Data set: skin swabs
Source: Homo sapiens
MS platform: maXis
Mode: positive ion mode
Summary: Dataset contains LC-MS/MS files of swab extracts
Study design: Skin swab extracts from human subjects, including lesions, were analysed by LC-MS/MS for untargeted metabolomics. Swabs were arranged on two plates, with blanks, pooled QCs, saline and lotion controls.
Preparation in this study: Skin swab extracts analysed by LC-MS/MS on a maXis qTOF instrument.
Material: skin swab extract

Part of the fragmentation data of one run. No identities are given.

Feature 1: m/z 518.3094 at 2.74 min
103.038 <55>
121.088 <44>
133.087 <104>
183.108 <47>
191.090 <38>
192.096 <71>
195.057 <41>
205.008 <44>
265.134 <62>
272.142 <68>
306.188 <44>
345.090 <58>
362.089 <41>
473.261 <174>
474.264 <81>
477.227 <63>
499.272 <79>
500.308 <170>
501.313 <70>
513.944 <55>
516.303 <76>
518.316 <1000>

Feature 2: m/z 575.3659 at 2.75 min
125.065 <90>
133.085 <78>
185.090 <78>
185.113 <85>
220.157 <86>
222.139 <95>
248.153 <127>
292.172 <300>
293.173 <114>
336.202 <333>
337.207 <93>
486.303 <105>
502.325 <100>
530.320 <1000>
531.325 <86>
531.346 <84>
532.326 <364>
540.306 <172>
558.293 <81>
558.321 <125>
560.326 <179>
561.331 <110>

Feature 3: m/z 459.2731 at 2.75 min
132.097 <766>
133.088 <713>
139.074 <607>
147.064 <851>
158.068 <894>
172.064 <745>
212.046 <1000>
228.118 <553>
254.853 <575>
267.877 <617>
268.162 <702>
331.135 <851>
331.229 <681>
353.227 <745>
399.091 <617>
402.221 <553>
415.255 <723>
421.160 <638>
425.266 <447>
426.182 <756>
426.223 <585>
443.242 <575>

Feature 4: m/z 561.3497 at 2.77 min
174.111 <243>
185.100 <50>
218.138 <290>
262.161 <575>
294.201 <49>
306.192 <488>
307.193 <107>
350.177 <88>
350.221 <214>
352.219 <57>
394.244 <240>
395.242 <74>
396.247 <85>
438.263 <212>
439.261 <91>
482.283 <79>
483.294 <64>
525.293 <49>
526.324 <75>
544.331 <1000>
545.329 <229>
546.337 <63>

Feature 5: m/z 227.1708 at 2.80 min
96.082 <76>
114.092 <1000>
183.099 <77>
186.953 <61>
208.094 <83>
209.163 <66>

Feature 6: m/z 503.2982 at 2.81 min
87.042 <80>
89.059 <525>
133.086 <1000>
177.111 <785>
178.115 <126>
221.133 <181>
265.168 <187>
294.180 <67>
295.189 <55>
309.189 <149>
310.196 <53>
338.212 <60>
353.214 <76>
397.241 <91>
455.338 <75>
459.271 <117>
465.104 <55>
484.268 <114>
485.297 <67>
486.301 <89>
487.294 <208>
488.289 <54>

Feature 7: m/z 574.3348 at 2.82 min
114.073 <43>
204.119 <76>
248.151 <202>
264.176 <79>
292.174 <333>
293.175 <50>
308.201 <47>
336.198 <312>
337.198 <55>
380.228 <210>
380.271 <46>
381.230 <107>
414.267 <65>
424.253 <51>
425.258 <50>
468.280 <75>
486.266 <54>
501.300 <44>
530.310 <52>
546.357 <70>
548.640 <52>
574.342 <1000>

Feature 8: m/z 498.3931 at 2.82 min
120.080 <41>
127.071 <37>
128.072 <32>
132.101 <32>
170.132 <34>
196.102 <35>
209.161 <106>
218.095 <41>
226.187 <31>
227.183 <51>
228.153 <65>
322.243 <93>
325.070 <34>
340.260 <60>
348.200 <71>
435.330 <178>
436.343 <41>
452.137 <30>
453.237 <30>
453.342 <1000>
454.342 <207>
456.270 <30>

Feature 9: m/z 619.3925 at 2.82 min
227.932 <78>
234.130 <81>
248.151 <274>
264.181 <120>
276.839 <74>
287.945 <97>
292.176 <313>
333.953 <90>
336.200 <319>
337.205 <156>
352.232 <103>
366.212 <124>
380.229 <337>
393.963 <88>
424.257 <81>
425.264 <78>
468.278 <92>
546.338 <97>
574.344 <1000>
575.344 <200>
604.340 <148>
605.365 <74>

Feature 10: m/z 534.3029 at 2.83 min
103.039 <160>
131.068 <36>
133.085 <27>
134.090 <31>
147.064 <32>
147.132 <18>
177.116 <44>
191.089 <24>
235.115 <33>
266.180 <16>
277.075 <20>
353.231 <16>
385.206 <26>
459.279 <18>
473.246 <23>
479.674 <20>
499.277 <27>
509.124 <22>
510.517 <19>
517.286 <380>
518.283 <73>
534.310 <1000>

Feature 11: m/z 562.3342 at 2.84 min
87.066 <59>
103.045 <72>
133.085 <52>
135.096 <55>
160.124 <64>
177.109 <233>
206.081 <49>
218.144 <44>
313.132 <48>
338.126 <45>
434.251 <45>
439.268 <47>
517.283 <193>
518.285 <91>
519.311 <46>
527.262 <53>
543.306 <47>
544.334 <211>
545.341 <61>
547.192 <44>
560.289 <60>
562.342 <1000>

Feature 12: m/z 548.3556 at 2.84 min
103.042 <384>
133.088 <1000>
157.081 <586>
191.099 <544>
207.118 <467>
219.138 <533>
221.136 <396>
235.112 <384>
271.094 <444>
274.115 <379>
293.178 <568>
371.230 <645>
413.000 <402>
478.774 <651>
485.757 <521>
503.304 <651>
511.234 <467>
511.296 <438>
520.214 <390>
525.205 <384>
530.304 <752>
546.306 <384>

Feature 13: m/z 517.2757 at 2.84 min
103.040 <776>
133.081 <680>
177.106 <396>
181.078 <503>
191.089 <669>
207.122 <479>
226.070 <497>
253.137 <444>
271.100 <474>
273.156 <491>
279.133 <1000>
310.961 <438>
322.181 <651>
339.020 <432>
372.213 <408>
417.054 <426>
423.286 <408>
502.224 <550>
503.309 <734>
513.208 <468>
514.288 <485>
515.310 <474>

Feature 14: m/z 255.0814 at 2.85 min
113.960 <42>
149.022 <116>
150.071 <13>
177.176 <45>
185.161 <39>
193.048 <1000>
194.052 <261>
208.099 <20>

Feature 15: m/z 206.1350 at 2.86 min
170.120 <213>
188.128 <139>
189.134 <97>
206.138 <1000>

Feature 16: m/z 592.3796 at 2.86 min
89.057 <15>
117.090 <27>
133.087 <71>
175.100 <16>
177.117 <27>
187.107 <13>
218.135 <14>
263.164 <24>
283.164 <14>
306.191 <20>
307.191 <19>
350.205 <14>
439.306 <15>
505.341 <15>
547.331 <107>
548.340 <34>
549.283 <18>
549.317 <14>
574.340 <43>
589.340 <15>
590.389 <15>
592.387 <1000>

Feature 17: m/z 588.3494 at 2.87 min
129.071 <97>
133.083 <137>
239.071 <83>
262.162 <581>
263.172 <124>
264.168 <89>
306.188 <812>
307.191 <176>
350.220 <1000>
350.260 <140>
351.218 <151>
352.247 <107>
394.244 <976>
438.268 <577>
439.267 <87>
482.288 <301>
526.321 <83>
527.323 <87>
546.350 <158>
547.350 <210>
585.287 <329>
586.287 <244>

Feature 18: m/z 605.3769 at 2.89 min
103.039 <180>
173.082 <121>
218.135 <136>
262.160 <501>
306.198 <216>
350.214 <569>
366.922 <162>
394.248 <303>
414.255 <118>
438.268 <344>
462.862 <137>
482.305 <116>
490.150 <126>
536.253 <144>
561.310 <126>
569.104 <159>
587.369 <134>
588.360 <1000>
589.276 <146>
589.355 <467>
590.378 <190>
602.331 <126>

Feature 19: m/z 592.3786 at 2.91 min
131.071 <40>
132.101 <43>
133.085 <135>
171.147 <53>
177.115 <56>
186.956 <39>
226.102 <44>
239.121 <44>
250.124 <34>
266.145 <44>
407.138 <35>
419.292 <42>
421.101 <36>
484.701 <35>
541.337 <46>
547.332 <53>
548.355 <37>
556.015 <42>
574.296 <42>
574.334 <41>
589.256 <38>
592.387 <1000>

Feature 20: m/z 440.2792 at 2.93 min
114.090 <77>
127.103 <81>
165.118 <63>
169.105 <264>
170.094 <67>
180.005 <69>
208.105 <82>
209.065 <65>
228.117 <75>
246.170 <101>
250.120 <92>
300.242 <116>
333.058 <84>
336.174 <78>
345.215 <102>
370.991 <97>
378.250 <65>
404.262 <118>
422.187 <71>
422.274 <1000>
423.274 <294>
424.276 <74>

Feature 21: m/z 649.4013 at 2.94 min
133.084 <56>
175.119 <43>
218.142 <122>
228.127 <41>
262.166 <378>
276.151 <46>
306.191 <566>
306.238 <47>
307.200 <66>
350.215 <611>
351.218 <123>
394.240 <428>
395.250 <105>
438.269 <545>
439.276 <127>
482.296 <352>
526.317 <71>
631.352 <112>
632.383 <1000>
633.392 <354>
633.454 <59>
634.400 <88>

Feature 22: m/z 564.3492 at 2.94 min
149.084 <521>
224.054 <653>
228.113 <694>
241.143 <579>
246.031 <628>
252.914 <810>
267.160 <537>
300.010 <537>
302.172 <612>
310.190 <917>
312.924 <579>
317.005 <719>
342.116 <669>
353.158 <851>
393.293 <752>
449.982 <636>
460.024 <686>
547.350 <1000>
548.312 <669>
550.971 <702>
562.306 <860>
562.527 <636>

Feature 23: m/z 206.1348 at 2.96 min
76.067 <63>
102.055 <67>
125.982 <75>
170.112 <79>
175.111 <82>
188.129 <228>
206.138 <1000>

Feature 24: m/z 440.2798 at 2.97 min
114.089 <166>
133.087 <133>
144.123 <162>
169.107 <278>
171.115 <162>
185.098 <114>
194.115 <170>
199.125 <185>
204.175 <123>
251.189 <162>
297.034 <229>
323.221 <150>
334.221 <135>
359.052 <189>
361.250 <168>
379.289 <245>
385.148 <123>
404.269 <251>
405.261 <146>
420.316 <131>
422.272 <1000>
423.243 <170>

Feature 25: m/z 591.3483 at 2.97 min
97.030 <71>
133.085 <447>
177.110 <109>
185.142 <51>
219.122 <97>
220.155 <91>
249.138 <63>
265.166 <63>
293.170 <134>
309.194 <78>
337.189 <55>
338.219 <86>
382.241 <179>
391.032 <64>
397.242 <95>
426.262 <124>
441.275 <53>
503.314 <117>
575.336 <356>
588.419 <84>
589.411 <52>
591.355 <1000>

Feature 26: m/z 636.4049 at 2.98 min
89.061 <460>
133.085 <1000>
196.107 <248>
213.060 <221>
258.159 <258>
286.935 <238>
309.188 <285>
369.227 <221>
392.788 <336>
404.735 <282>
413.178 <245>
578.975 <312>
580.353 <235>
591.367 <913>
592.361 <369>
593.360 <268>
615.249 <231>
618.323 <255>
618.377 <436>
620.818 <279>
633.706 <426>
634.360 <228>

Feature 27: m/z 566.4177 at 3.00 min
158.083 <12>
208.174 <15>
209.161 <13>
210.167 <29>
226.189 <37>
227.170 <40>
228.113 <18>
228.160 <52>
245.136 <15>
322.246 <41>
323.250 <36>
339.278 <57>
340.256 <13>
341.240 <49>
342.240 <18>
435.337 <33>
436.338 <22>
453.347 <34>
454.357 <13>
548.416 <120>
549.428 <30>
566.426 <1000>

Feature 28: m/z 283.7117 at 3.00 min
86.057 <63>
114.091 <1000>
115.072 <54>
116.114 <57>
173.133 <84>
191.157 <67>
209.164 <215>
210.153 <45>
226.220 <71>
227.174 <146>
228.155 <133>
228.189 <46>
267.169 <49>
267.258 <50>
275.206 <51>

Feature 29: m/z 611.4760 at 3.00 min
90.064 <21>
177.110 <20>
209.160 <38>
226.190 <48>
227.170 <39>
228.158 <33>
229.168 <16>
321.133 <16>
322.244 <44>
325.024 <18>
339.270 <21>
341.233 <19>
435.328 <92>
452.356 <43>
548.415 <163>
549.415 <39>
566.426 <1000>
567.427 <362>
568.430 <55>
595.243 <19>
606.834 <23>
608.373 <45>

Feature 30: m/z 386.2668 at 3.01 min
103.073 <83>
161.117 <94>
177.116 <86>
191.127 <126>
192.181 <79>
195.120 <92>
201.095 <92>
249.168 <141>
249.230 <79>
293.200 <146>
307.204 <75>
337.213 <155>
339.130 <87>
364.703 <85>
369.246 <1000>
370.262 <93>
376.202 <76>
379.706 <83>
380.222 <179>
382.230 <80>
384.252 <147>
386.271 <156>

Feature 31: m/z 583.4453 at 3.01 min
107.959 <41>
169.053 <35>
176.116 <48>
209.166 <80>
210.171 <82>
228.156 <53>
305.141 <39>
312.154 <39>
413.215 <52>
435.332 <60>
436.239 <35>
453.432 <45>
454.315 <36>
506.303 <38>
520.266 <38>
548.411 <117>
566.374 <45>
566.430 <1000>
567.431 <413>
568.421 <64>
580.286 <39>
581.315 <80>

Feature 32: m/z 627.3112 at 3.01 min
81.032 <120>
177.092 <123>
211.149 <109>
216.128 <141>
221.114 <144>
228.971 <109>
249.152 <135>
281.172 <116>
330.152 <107>
400.216 <127>
475.298 <127>
488.087 <151>
512.844 <169>
548.817 <107>
567.433 <151>
607.114 <153>
608.364 <174>
608.669 <244>
624.395 <177>
624.695 <123>
625.353 <557>
627.314 <1000>

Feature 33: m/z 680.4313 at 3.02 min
89.053 <196>
131.072 <250>
133.085 <304>
177.112 <1000>
203.018 <202>
223.165 <264>
228.150 <169>
265.152 <151>
292.170 <184>
309.175 <169>
350.224 <151>
371.230 <165>
378.146 <165>
380.221 <184>
417.977 <194>
635.382 <492>
635.456 <306>
636.393 <186>
662.394 <225>
677.419 <174>
678.404 <227>
678.446 <229>

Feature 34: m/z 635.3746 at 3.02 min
87.043 <39>
89.064 <50>
89.111 <26>
103.040 <46>
107.072 <33>
133.085 <228>
175.098 <67>
177.112 <171>
178.116 <30>
219.119 <62>
221.138 <90>
265.163 <83>
294.149 <31>
306.190 <28>
309.196 <46>
327.195 <62>
353.214 <66>
397.245 <80>
485.309 <30>
526.236 <30>
617.656 <32>
635.382 <1000>

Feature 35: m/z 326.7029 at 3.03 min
89.058 <377>
102.070 <198>
133.086 <1000>
134.087 <86>
164.103 <135>
177.114 <616>
177.163 <75>
184.865 <66>
188.098 <145>
193.056 <128>
198.125 <86>
199.128 <90>
221.139 <100>
233.136 <51>
239.122 <88>
267.273 <76>
272.139 <79>
281.145 <83>
285.278 <110>
318.196 <123>
319.203 <177>
321.980 <81>

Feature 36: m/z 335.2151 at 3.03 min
89.059 <1000>
90.064 <325>
101.061 <213>
102.068 <239>
103.020 <186>
117.094 <150>
133.085 <854>
155.097 <141>
166.087 <186>
177.111 <397>
199.127 <154>
210.117 <477>
219.120 <134>
221.138 <512>
243.147 <375>
254.146 <161>
259.145 <152>
305.135 <139>
315.662 <163>
318.194 <473>
318.690 <301>
319.221 <176>

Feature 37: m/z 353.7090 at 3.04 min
89.061 <734>
133.083 <385>
134.092 <485>
164.930 <479>
181.119 <414>
206.157 <403>
225.031 <521>
228.176 <592>
239.035 <527>
241.012 <533>
246.131 <515>
253.109 <408>
291.186 <426>
292.179 <1000>
293.188 <603>
335.144 <941>
336.148 <467>
336.207 <846>
339.205 <373>
339.294 <408>
344.155 <461>
352.163 <479>

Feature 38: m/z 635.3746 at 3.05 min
131.071 <226>
133.084 <397>
158.080 <215>
161.111 <220>
177.116 <291>
185.081 <201>
250.163 <383>
265.161 <220>
334.238 <212>
334.879 <220>
338.211 <312>
339.219 <277>
353.216 <280>
355.178 <228>
382.240 <329>
426.267 <391>
427.279 <236>
471.281 <253>
483.288 <280>
545.320 <215>
619.369 <647>
635.381 <1000>

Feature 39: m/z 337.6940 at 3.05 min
89.060 <641>
103.035 <438>
117.017 <660>
133.085 <157>
133.099 <320>
142.020 <712>
165.093 <85>
169.096 <405>
173.084 <1000>
188.105 <824>
191.046 <399>
210.097 <301>
211.103 <569>
247.124 <177>
255.135 <595>
278.098 <274>
293.132 <529>
297.890 <340>
329.313 <118>
330.254 <431>

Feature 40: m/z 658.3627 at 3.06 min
132.088 <437>
133.083 <551>
141.093 <629>
190.052 <347>
193.047 <479>
246.081 <623>
315.123 <569>
334.967 <389>
360.178 <545>
393.932 <587>
393.983 <353>
509.249 <443>
519.128 <479>
519.810 <383>
529.038 <389>
601.289 <467>
609.404 <575>
621.992 <359>
646.259 <605>
652.821 <437>
656.343 <1000>
656.673 <527>

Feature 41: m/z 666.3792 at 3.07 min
89.063 <71>
103.038 <164>
139.037 <65>
219.118 <67>
222.933 <64>
228.128 <62>
269.941 <83>
289.941 <63>
303.079 <62>
411.205 <83>
434.010 <73>
477.981 <111>
491.141 <62>
540.025 <101>
562.075 <83>
619.374 <117>
622.028 <1000>
623.027 <153>
649.364 <103>
650.376 <126>
664.095 <129>
664.425 <201>

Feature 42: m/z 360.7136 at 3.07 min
89.062 <351>
131.068 <215>
133.083 <1000>
134.096 <202>
135.076 <202>
156.099 <226>
166.085 <215>
200.129 <501>
218.141 <185>
228.111 <181>
248.156 <183>
254.135 <243>
262.170 <239>
263.155 <252>
291.090 <185>
306.177 <166>
306.198 <247>
309.204 <185>
343.121 <217>
350.219 <454>
352.198 <228>
359.186 <256>

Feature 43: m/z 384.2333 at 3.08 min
89.061 <1000>
161.082 <254>
209.093 <291>
219.158 <294>
221.137 <234>
248.150 <632>
251.177 <284>
262.129 <328>
262.148 <268>
264.169 <294>
270.217 <244>
292.172 <722>
293.186 <378>
305.163 <271>
336.196 <662>
337.170 <284>
360.970 <294>
370.020 <281>
375.730 <334>
381.234 <288>
382.196 <324>
382.700 <856>

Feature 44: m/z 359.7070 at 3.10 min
89.059 <546>
90.064 <221>
105.037 <143>
133.085 <392>
135.088 <251>
144.076 <163>
166.089 <175>
177.113 <311>
188.105 <210>
200.129 <182>
210.117 <299>
218.141 <156>
232.129 <194>
276.151 <150>
307.165 <145>
323.203 <184>
340.220 <327>
347.175 <164>
350.221 <239>
351.200 <1000>
351.700 <493>
352.219 <224>

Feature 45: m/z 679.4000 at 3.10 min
113.060 <95>
159.103 <99>
177.109 <133>
205.119 <157>
219.125 <90>
221.136 <183>
239.152 <103>
265.163 <112>
295.195 <99>
320.044 <89>
383.229 <137>
390.253 <95>
441.265 <148>
486.295 <100>
507.269 <123>
518.202 <101>
537.111 <94>
543.218 <128>
573.328 <94>
665.322 <122>
676.799 <98>
679.410 <1000>

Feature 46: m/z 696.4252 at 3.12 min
93.069 <369>
133.086 <1000>
299.199 <258>
331.121 <292>
353.214 <332>
370.860 <247>
398.212 <317>
445.177 <225>
457.122 <269>
457.230 <247>
475.127 <332>
521.241 <306>
588.324 <240>
599.055 <240>
618.865 <251>
635.087 <384>
679.299 <236>
679.411 <992>
680.427 <594>
693.379 <336>
694.386 <613>
694.878 <255>

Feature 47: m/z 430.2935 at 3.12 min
118.065 <170>
133.086 <145>
177.113 <206>
189.094 <145>
228.117 <375>
243.024 <177>
249.169 <192>
282.135 <122>
317.174 <158>
327.145 <165>
353.226 <115>
370.034 <146>
385.921 <124>
395.264 <209>
398.236 <124>
409.013 <110>
413.152 <116>
413.276 <1000>
414.275 <288>
420.778 <131>
424.239 <110>
430.291 <453>

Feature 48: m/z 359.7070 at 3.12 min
89.062 <750>
103.037 <596>
140.050 <485>
193.050 <1000>
232.142 <507>
235.005 <846>
237.078 <684>
240.150 <515>
252.244 <404>
279.152 <603>
298.031 <154>
304.095 <375>
305.141 <500>
312.076 <610>
318.036 <478>
322.976 <368>
327.176 <596>
329.186 <662>
339.085 <250>
340.196 <529>
341.202 <434>
344.253 <471>

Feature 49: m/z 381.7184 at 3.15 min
89.062 <458>
102.070 <99>
133.085 <812>
134.092 <134>
144.078 <133>
166.090 <155>
177.112 <647>
178.115 <87>
188.100 <191>
210.113 <101>
221.136 <216>
232.122 <162>
254.140 <136>
298.168 <121>
309.184 <92>
351.705 <108>
362.222 <324>
362.728 <266>
363.231 <171>
370.733 <99>
373.216 <1000>
373.708 <314>

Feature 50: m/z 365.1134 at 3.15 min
89.050 <32>
89.063 <47>
131.066 <24>
133.082 <172>
134.090 <24>
177.086 <30>
177.103 <28>
177.160 <26>
239.141 <13>
266.171 <43>
283.169 <28>
305.250 <22>
323.732 <10>
331.140 <24>
333.205 <28>
345.214 <19>
363.151 <16>
363.219 <34>
365.119 <1000>

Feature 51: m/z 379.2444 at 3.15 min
89.061 <437>
102.067 <64>
133.085 <1000>
161.121 <55>
177.110 <187>
188.097 <65>
198.115 <55>
199.125 <131>
210.116 <77>
221.145 <76>
239.151 <77>
260.124 <73>
265.173 <68>
296.180 <52>
329.687 <65>
353.226 <101>
362.224 <811>
362.721 <374>
363.215 <54>
370.747 <107>
371.240 <170>
373.215 <255>

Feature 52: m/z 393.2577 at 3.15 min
87.040 <176>
89.057 <178>
89.073 <204>
133.086 <1000>
175.100 <252>
177.116 <483>
178.132 <245>
187.092 <219>
211.100 <238>
212.116 <190>
221.198 <132>
303.141 <144>
306.191 <132>
308.195 <149>
310.201 <137>
330.173 <202>
333.678 <238>
336.207 <156>
350.214 <341>
353.214 <147>
385.723 <139>
391.210 <267>

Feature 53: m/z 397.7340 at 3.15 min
134.090 <702>
146.974 <695>
188.967 <656>
195.115 <702>
204.925 <481>
216.147 <702>
220.157 <550>
230.142 <542>
260.834 <542>
274.157 <511>
285.070 <611>
292.180 <786>
297.976 <550>
336.207 <1000>
352.220 <435>
353.228 <832>
355.952 <809>
363.113 <611>
370.249 <672>
376.973 <435>
389.759 <656>
393.201 <580>

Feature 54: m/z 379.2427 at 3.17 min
89.059 <646>
103.077 <243>
133.086 <1000>
148.099 <239>
173.081 <141>
175.105 <205>
177.110 <501>
188.106 <175>
210.109 <203>
217.100 <177>
221.123 <203>
243.148 <220>
265.166 <723>
276.151 <224>
287.192 <181>
311.945 <147>
344.109 <160>
362.222 <156>
362.731 <422>
370.739 <147>
371.233 <177>
373.199 <168>

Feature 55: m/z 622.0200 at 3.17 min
165.039 <34>
169.108 <27>
188.007 <25>
229.924 <37>
246.994 <23>
251.931 <22>
267.894 <23>
289.945 <23>
290.920 <35>
313.946 <25>
316.964 <23>
331.941 <43>
333.949 <29>
336.942 <39>
351.958 <28>
352.000 <24>
386.009 <25>
455.981 <30>
540.008 <137>
558.008 <25>
619.367 <25>
622.027 <1000>

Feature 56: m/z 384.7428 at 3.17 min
104.041 <407>
119.063 <407>
130.089 <452>
147.063 <447>
161.115 <639>
175.133 <503>
177.109 <531>
191.084 <367>
219.155 <605>
221.135 <1000>
246.111 <390>
249.148 <401>
262.041 <390>
277.146 <520>
309.181 <333>
335.065 <367>
339.242 <706>
340.233 <316>
351.223 <418>
365.151 <362>
366.264 <300>
377.724 <492>

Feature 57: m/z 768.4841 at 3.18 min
134.069 <206>
228.125 <160>
238.157 <228>
239.136 <208>
298.199 <168>
346.898 <213>
424.251 <211>
475.231 <248>
490.940 <223>
537.193 <170>
546.870 <160>
549.310 <155>
560.862 <180>
589.331 <165>
598.056 <178>
611.324 <221>
625.040 <188>
644.146 <155>
645.128 <170>
758.860 <256>
766.318 <185>
768.491 <1000>

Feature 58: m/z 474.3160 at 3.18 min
101.060 <137>
147.043 <85>
191.028 <96>
205.146 <143>
228.120 <170>
277.116 <95>
293.198 <94>
303.174 <91>
303.223 <122>
325.185 <102>
341.206 <93>
399.282 <86>
427.322 <100>
428.312 <87>
455.259 <79>
457.007 <86>
457.252 <99>
457.297 <1000>
457.361 <111>
458.308 <264>
466.807 <84>
472.316 <145>

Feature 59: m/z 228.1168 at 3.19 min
141.045 <73>
169.125 <106>
186.954 <118>
193.124 <121>
199.145 <103>
228.119 <1000>

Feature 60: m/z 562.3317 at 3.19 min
87.042 <826>
175.100 <425>
217.103 <407>
221.130 <384>
243.147 <355>
248.153 <489>
289.125 <494>
322.910 <430>
348.195 <454>
350.189 <378>
399.186 <396>
453.894 <372>
462.084 <332>
478.857 <425>
533.046 <721>
545.319 <674>
546.319 <1000>
546.790 <407>
547.329 <611>
553.834 <465>
559.370 <459>
560.326 <477>
